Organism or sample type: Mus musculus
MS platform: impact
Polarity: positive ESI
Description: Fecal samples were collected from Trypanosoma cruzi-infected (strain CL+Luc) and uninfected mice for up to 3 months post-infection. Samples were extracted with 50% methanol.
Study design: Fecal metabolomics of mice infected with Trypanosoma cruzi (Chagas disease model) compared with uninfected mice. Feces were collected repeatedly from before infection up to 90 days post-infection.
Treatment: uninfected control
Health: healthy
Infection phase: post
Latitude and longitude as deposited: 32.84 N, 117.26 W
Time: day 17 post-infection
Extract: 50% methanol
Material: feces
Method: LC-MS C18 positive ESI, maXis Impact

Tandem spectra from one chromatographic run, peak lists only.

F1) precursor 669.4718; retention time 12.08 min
Peak m/z | Intensity
117.0943 | 19
157.1255 | 15
175.1359 | 15
226.9547 | 25
409.2650 | 14
424.2748 | 15
453.2925 | 13
475.3081 | 13
482.3142 | 14
511.3354 | 14
519.3301 | 14
665.9567 | 61
666.2045 | 100
666.4590 | 89
666.7108 | 48
666.9561 | 42
667.1987 | 33
667.4554 | 29

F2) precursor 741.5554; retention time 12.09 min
Peak m/z | Intensity
117.0944 | 54
175.1356 | 44
380.2473 | 58
389.2511 | 57
409.2688 | 81
438.2901 | 98
438.7914 | 43
447.2935 | 61
467.3102 | 100
467.8117 | 55
496.3312 | 83
505.3343 | 59
525.3521 | 69
554.3746 | 52
563.3760 | 51
621.4180 | 60
679.4604 | 67
737.5032 | 72

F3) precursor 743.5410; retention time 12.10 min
Peak m/z | Intensity
117.0943 | 63
175.1359 | 47
380.2479 | 57
389.2525 | 58
409.2684 | 81
438.2883 | 93
447.2932 | 84
467.3101 | 100
467.8119 | 47
496.3313 | 78
496.8337 | 44
505.3355 | 76
525.3511 | 78
554.3730 | 55
563.3766 | 60
621.4186 | 70
679.4608 | 76
737.5037 | 92

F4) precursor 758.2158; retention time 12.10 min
Peak m/z | Intensity
117.0941 | 94
175.1361 | 79
389.2518 | 67
409.2685 | 71
431.2808 | 78
433.2770 | 69
438.2905 | 85
447.2947 | 68
460.3014 | 87
467.3129 | 100
489.3232 | 91
496.3308 | 79
518.3458 | 71
525.3527 | 67
547.3652 | 78
679.4617 | 69
723.4885 | 84
737.5035 | 87

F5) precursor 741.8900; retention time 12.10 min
Peak m/z | Intensity
117.0944 | 54
380.2473 | 56
389.2525 | 62
409.2684 | 92
438.2898 | 98
438.7905 | 47
447.2941 | 79
467.3099 | 100
467.8122 | 47
496.3318 | 83
496.8315 | 54
505.3352 | 68
525.3519 | 71
554.3719 | 50
563.3761 | 53
621.4185 | 64
679.4604 | 67
737.5021 | 77

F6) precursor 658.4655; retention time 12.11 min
Peak m/z | Intensity
117.0948 | 46
175.1362 | 35
388.2458 | 37
395.2527 | 26
405.2480 | 29
438.2908 | 32
439.2763 | 29
453.2948 | 34
468.3000 | 27
496.3335 | 32
497.3241 | 36
504.3254 | 27
511.3386 | 52
540.3596 | 34
584.3869 | 34
655.9419 | 54
656.1924 | 68
656.4419 | 100

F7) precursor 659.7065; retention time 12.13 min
Peak m/z | Intensity
133.0897 | 60
175.1360 | 59
389.2477 | 57
391.2296 | 60
395.2505 | 67
438.2877 | 62
446.2875 | 78
453.2959 | 62
460.3047 | 62
467.3091 | 56
475.3076 | 58
482.3144 | 87
496.3259 | 59
511.3384 | 62
555.3700 | 54
562.3694 | 63
656.1884 | 100
656.4434 | 94

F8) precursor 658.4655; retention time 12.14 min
Peak m/z | Intensity
117.0930 | 51
175.1357 | 37
226.9517 | 35
409.2624 | 34
410.2609 | 35
424.2732 | 53
438.2855 | 36
439.2845 | 37
446.2870 | 53
467.3088 | 37
525.3489 | 36
526.3412 | 37
533.3537 | 34
540.3497 | 37
569.3796 | 35
583.3885 | 41
656.1885 | 100
656.4378 | 97

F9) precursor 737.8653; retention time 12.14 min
Peak m/z | Intensity
117.0943 | 100
157.1249 | 35
175.1356 | 69
186.1265 | 35
233.1769 | 45
380.2482 | 55
389.2512 | 68
409.2679 | 82
438.2889 | 93
447.2936 | 91
467.3097 | 85
496.3318 | 74
505.3343 | 85
525.3523 | 57
554.3727 | 43
563.3755 | 75
621.4190 | 61
679.4617 | 71

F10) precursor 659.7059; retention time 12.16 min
Peak m/z | Intensity
117.0940 | 74
175.1344 | 90
366.2278 | 73
417.2656 | 86
424.2741 | 88
438.2857 | 85
467.3114 | 97
482.3204 | 97
489.3199 | 78
496.3318 | 73
505.3326 | 74
525.3507 | 88
533.3503 | 81
540.3550 | 76
554.3753 | 79
583.3940 | 100
627.4176 | 79
656.4431 | 88

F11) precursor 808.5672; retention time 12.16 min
Peak m/z | Intensity
99.0841 | 59
117.0944 | 100
157.1248 | 77
175.1345 | 82
409.2675 | 61
438.2877 | 71
446.2843 | 78
447.2944 | 72
467.3104 | 65
475.3046 | 68
496.3283 | 67
504.3285 | 78
525.3509 | 63
533.3479 | 71
621.4146 | 88
737.5035 | 68
759.8568 | 84
795.5425 | 87

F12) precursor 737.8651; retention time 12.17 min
Peak m/z | Intensity
117.0941 | 79
157.1240 | 36
175.1351 | 63
186.1276 | 35
233.1769 | 50
380.2469 | 49
389.2520 | 67
409.2680 | 73
438.2893 | 78
447.2924 | 100
467.3081 | 76
496.3308 | 69
505.3350 | 75
525.3520 | 60
554.3732 | 41
563.3759 | 63
621.4186 | 61
679.4601 | 62

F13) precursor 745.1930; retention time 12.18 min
Peak m/z | Intensity
117.0942 | 43
380.2467 | 48
389.2512 | 51
409.2681 | 79
438.2883 | 90
438.7918 | 44
447.2927 | 73
467.3102 | 100
467.8104 | 45
496.3307 | 86
496.8325 | 45
505.3346 | 57
525.3510 | 80
554.3717 | 50
563.3766 | 54
621.4177 | 59
679.4603 | 72
737.5009 | 71

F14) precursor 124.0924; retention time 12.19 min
Peak m/z | Intensity
80.0552 | 5
83.0648 | 28
106.0681 | 5
107.0645 | 11
108.0788 | 6
121.0929 | 9
122.0983 | 19
124.0897 | 100

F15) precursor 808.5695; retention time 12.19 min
Peak m/z | Intensity
115.0788 | 55
117.0938 | 100
157.1248 | 72
175.1362 | 70
409.2690 | 58
417.2662 | 64
438.2893 | 54
446.2851 | 88
447.2924 | 55
467.3060 | 55
475.3062 | 65
504.3304 | 82
505.3322 | 61
533.3516 | 71
562.3670 | 57
591.3902 | 64
759.8542 | 69
795.5433 | 55

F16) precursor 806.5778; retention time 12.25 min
Peak m/z | Intensity
99.0850 | 49
108.0898 | 41
115.0792 | 40
117.0946 | 76
157.1257 | 80
175.1352 | 100
186.1250 | 34
226.9520 | 43
233.1748 | 56
467.3145 | 47
475.3078 | 33
505.3408 | 38
563.3777 | 35
621.4169 | 35
679.4592 | 37
737.5043 | 34
753.4969 | 36
795.5486 | 51
